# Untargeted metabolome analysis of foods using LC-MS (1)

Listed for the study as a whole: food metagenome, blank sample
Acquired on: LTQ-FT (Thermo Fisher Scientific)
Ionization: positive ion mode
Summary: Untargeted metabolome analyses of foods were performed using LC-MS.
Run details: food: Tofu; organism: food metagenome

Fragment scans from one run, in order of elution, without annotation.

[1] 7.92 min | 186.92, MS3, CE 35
#MZ|int
96.9300|12
114.7777|33
124.8899|40
140.8970|3
142.9351|31
145.9086|100
163.8193|16

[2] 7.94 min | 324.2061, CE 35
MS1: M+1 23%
#MZ|int
212.1205|5
268.1509|100

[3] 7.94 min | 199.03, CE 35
#MZ|int
66.8873|6
81.0692|8
82.9642|23
93.0278|21
95.9665|33
97.0908|41
97.9144|5
100.0370|9
106.9049|24
111.0469|20
112.0485|7
113.9675|17
121.0409|54
155.0926|28
158.0159|100
163.1659|44
176.0347|18
180.9039|37

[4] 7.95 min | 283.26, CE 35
#MZ|int
108.9249|4
111.0698|7
123.0855|6
129.0061|5
135.1565|16
136.9083|2
149.0951|4
153.1446|4
163.0789|9
169.0852|6
199.0444|5
212.9264|6
227.2891|3
236.7854|4
241.3013|11
241.9078|22
247.2712|22
265.2395|100
267.0426|2

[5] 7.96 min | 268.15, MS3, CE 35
#MZ|int
212.0605|100
252.1041|5

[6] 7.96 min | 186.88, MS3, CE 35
#MZ|int
96.7786|14
114.8562|31
124.9534|25
142.8120|19
145.9078|100
159.2206|3
163.7495|4

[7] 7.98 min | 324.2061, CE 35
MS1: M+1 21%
#MZ|int
212.0707|4
268.1705|100

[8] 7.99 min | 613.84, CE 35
#MZ|int
324.9056|76
426.1997|100
499.4771|23
575.5544|51
596.0090|32
608.8343|58

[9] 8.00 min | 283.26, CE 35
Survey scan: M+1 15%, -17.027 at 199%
#MZ|int
81.0900|5
94.9732|7
96.9855|4
110.9535|3
121.0757|2
140.8940|3
149.1549|5
151.0867|7
154.8910|3
157.0819|5
162.9402|4
164.9220|3
168.9839|7
179.0850|3
185.1908|4
191.1983|6
219.1383|3
220.1266|2
237.0030|3
241.9268|36
247.2618|50
254.9964|2
262.7678|4
265.2408|100

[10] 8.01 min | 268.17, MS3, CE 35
#MZ|int
212.0617|100
252.1341|7

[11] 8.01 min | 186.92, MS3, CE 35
#MZ|int
96.7753|13
114.8888|30
124.8652|36
142.9072|50
145.9268|100
163.7480|5

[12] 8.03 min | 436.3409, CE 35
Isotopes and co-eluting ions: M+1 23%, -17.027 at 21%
#MZ|int
278.9544|4
390.9871|100

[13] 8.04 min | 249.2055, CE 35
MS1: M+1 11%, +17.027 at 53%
#MZ|int
114.9535|24
158.9747|6
172.9179|100
175.0087|6
193.0069|4
202.9414|5
220.9571|3
230.8256|9

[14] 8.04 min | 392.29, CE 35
#MZ|int
112.9668|13
113.9045|12
145.0046|5
148.9308|45
150.0081|22
167.8713|38
228.1385|9
260.7922|5
261.8003|12
278.8937|29
279.9384|100
311.9550|19
345.9094|14
347.3142|13
351.4237|16
374.1440|12
377.1967|8

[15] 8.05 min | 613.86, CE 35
#MZ|int
177.0793|86
567.1362|100
596.1977|35

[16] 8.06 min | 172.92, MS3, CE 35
#MZ|int
100.7427|5
115.0896|19
116.8384|100

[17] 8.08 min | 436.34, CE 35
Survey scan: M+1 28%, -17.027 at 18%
#MZ|int
390.5043|6
391.1461|100

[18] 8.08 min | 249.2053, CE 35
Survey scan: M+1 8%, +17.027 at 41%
#MZ|int
114.9686|27
116.9828|13
172.9184|100
208.1335|3
231.0749|11

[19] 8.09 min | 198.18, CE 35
#MZ|int
68.9717|13
78.8697|9
81.0646|13
82.9689|100
84.9933|16
88.0816|4
93.0822|7
94.9199|28
96.0175|26
96.9952|60
98.9613|3
100.0066|36
106.9599|35
119.0879|6
121.0041|44
127.9296|39
139.0488|10
141.0909|6
156.0289|11
156.9146|50
162.0031|4
163.1425|41
174.7917|5
180.1142|21

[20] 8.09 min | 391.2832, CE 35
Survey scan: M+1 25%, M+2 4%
#MZ|int
148.9685|100
149.9934|50
166.9362|44
168.0226|44
257.0168|4
260.3284|19
279.9189|97
285.0095|4
286.9690|3
301.0836|5
306.2451|5
308.9012|3
329.7218|5
346.2545|13
347.2159|4
362.8684|5
369.6955|5
386.0117|18

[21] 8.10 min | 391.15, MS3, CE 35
#MZ|int
140.6033|9
148.9509|47
166.9736|33
258.4721|4
260.5352|42
279.0049|100
315.3439|7

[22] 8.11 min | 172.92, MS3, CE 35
#MZ|int
58.8120|47
100.9992|61
114.9687|100
116.8572|53

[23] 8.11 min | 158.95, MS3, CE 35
#MZ|int
96.8399|100
114.7488|28
117.8286|25

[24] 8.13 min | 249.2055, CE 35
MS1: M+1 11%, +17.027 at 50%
#MZ|int
100.9265|3
114.8552|21
116.9921|9
158.9859|3
172.9005|100
174.8903|8
202.9515|3
231.0544|6

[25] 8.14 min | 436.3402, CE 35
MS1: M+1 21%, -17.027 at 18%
#MZ|int
279.2555|2
391.1526|100
418.9776|5

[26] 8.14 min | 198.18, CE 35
#MZ|int
68.9991|11
78.9401|13
80.9073|32
84.8855|8
86.0293|14
87.9714|2
93.0118|24
94.9613|31
96.8775|100
98.9872|7
100.0061|21
106.9738|35
109.0015|4
110.9155|24
113.9915|33
121.0221|57
121.8951|4
124.8793|19
126.0726|3
128.0345|20
134.9870|25
138.0767|14
138.9618|8
142.0147|16
156.1381|26
156.9021|85
162.8106|11
175.1234|8
178.1055|2
179.9216|32
181.0137|14

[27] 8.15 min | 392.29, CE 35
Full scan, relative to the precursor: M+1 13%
#MZ|int
149.0980|100
150.0594|50
166.9637|18
168.0695|18
278.9070|24
279.9623|89
302.9041|2
328.0098|8
350.8242|5
353.7976|3
374.9723|8
381.4361|4

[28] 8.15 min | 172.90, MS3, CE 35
#MZ|int
59.0019|56
88.9446|16
114.3192|100
115.1402|41
116.9932|55
141.2819|17

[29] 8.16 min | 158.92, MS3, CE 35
#MZ|int
96.8957|100
114.7931|37
117.9749|6
151.7742|3

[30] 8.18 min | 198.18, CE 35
#MZ|int
66.8847|6
68.9634|27
93.0098|28
95.0540|37
96.9326|100
100.0399|30
106.9873|25
109.1479|6
109.9220|5
110.9105|19
113.1368|4
121.0741|21
124.1336|14
125.0363|29
128.1097|7
136.9612|5
139.1152|7
142.1522|17
152.0538|5
154.1387|8
156.8525|63
179.9848|36

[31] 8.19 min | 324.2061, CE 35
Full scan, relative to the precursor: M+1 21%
#MZ|int
268.1916|27
269.1723|100

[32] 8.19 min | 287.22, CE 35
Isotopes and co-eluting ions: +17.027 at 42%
#MZ|int
125.0601|10
146.9987|48
162.8230|12
174.9454|6
177.0865|12
183.0581|17
199.0673|88
217.2195|42
222.8909|14
225.1454|42
225.9370|8
227.2829|46
240.9251|16
245.7739|62
247.0598|32
251.0787|13
254.2565|78
268.8865|100
277.8281|69

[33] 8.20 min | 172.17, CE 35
#MZ|int
89.9549|3
126.0537|7
130.8735|100
131.9070|2
136.1225|3
144.1025|3
148.9934|8
154.1456|2
159.8768|7

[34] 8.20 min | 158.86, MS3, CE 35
#MZ|int
96.8370|100
108.1061|2
112.8779|8
114.7622|25
117.9502|5
128.7763|3
137.9385|3

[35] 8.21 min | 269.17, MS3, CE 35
#MZ|int
212.0531|30
213.0369|100
253.1959|8
265.0629|2

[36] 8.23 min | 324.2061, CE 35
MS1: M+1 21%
#MZ|int
268.1253|26
269.1304|100

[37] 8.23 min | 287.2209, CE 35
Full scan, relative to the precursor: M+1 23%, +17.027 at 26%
#MZ|int
100.9018|21
124.8920|12
147.1582|23
155.9661|27
157.0325|28
160.8061|9
162.9503|41
174.7933|23
176.9693|27
179.1953|38
199.0671|86
203.1113|12
217.0759|11
223.2058|62
224.8466|82
241.0967|43
242.7948|62
245.7448|100
247.1163|27
249.0479|6
269.0740|97

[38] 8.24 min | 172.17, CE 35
#MZ|int
130.9138|100
153.9428|8
155.0061|3

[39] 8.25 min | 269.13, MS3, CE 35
#MZ|int
184.9888|5
212.0706|17
213.1022|100
252.2373|2
253.2345|14

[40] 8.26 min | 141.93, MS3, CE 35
#MZ|int
97.8888|100
113.8890|8
